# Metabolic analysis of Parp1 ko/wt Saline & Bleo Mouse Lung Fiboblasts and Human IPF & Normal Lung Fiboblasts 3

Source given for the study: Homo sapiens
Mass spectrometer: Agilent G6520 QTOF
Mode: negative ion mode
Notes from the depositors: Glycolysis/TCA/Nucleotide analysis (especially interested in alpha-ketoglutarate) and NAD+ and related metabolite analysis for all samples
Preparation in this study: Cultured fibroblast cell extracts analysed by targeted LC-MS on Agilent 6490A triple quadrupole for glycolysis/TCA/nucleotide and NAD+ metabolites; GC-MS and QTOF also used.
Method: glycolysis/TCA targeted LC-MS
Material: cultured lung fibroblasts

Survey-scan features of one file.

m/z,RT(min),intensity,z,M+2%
312.175,27.93,5.2e2,-,-
1079.999,27.93,4.4e2,-,-
255.378,27.93,4.3e2,-,-
177.040,27.97,8.5e2,-,-
294.185,27.97,4.9e2,-,-
112.984,27.97,4.7e2,-,-
417.072,27.98,5.9e2,-,-
171.101,28.00,8.3e2,-,-
242.218,28.00,7.3e2,-,-
312.170,28.00,7.2e2,-,-
1010.023,28.00,5.6e2,-,-
299.004,28.02,7.0e2,-,-
257.240,28.02,6.6e2,-,-
287.910,28.02,6.6e2,-,-
250.982,28.02,6.2e2,-,-
257.927,28.03,8.0e2,-,-
265.144,28.05,9.7e2,-,-
211.063,28.05,6.3e2,-,-
444.972,28.05,5.8e2,-,-
280.981,28.05,5.4e2,-,-
152.935,28.05,5.3e2,-,-
259.918,28.07,6.7e2,-,-
209.068,28.07,6.5e2,-,-
314.907,28.07,6.1e2,-,-
316.061,28.07,5.3e2,-,-
121.036,28.08,7.1e2,-,-
332.912,28.08,6.8e2,-,-
417.073,28.10,6.4e2,-,-
255.824,28.10,6.4e2,-,-
339.027,28.10,6.1e2,-,-
150.933,28.12,6.0e2,-,-
279.229,28.12,5.6e2,-,-
257.817,28.13,8.3e2,-,-
380.983,28.15,8.6e2,-,-
253.018,28.17,6.2e2,-,-
489.279,28.17,5.3e2,-,-
192.068,28.18,6.1e2,-,-
470.253,28.18,5.4e2,-,-
233.922,28.20,8.0e2,-,-
156.946,28.20,4.6e2,-,-
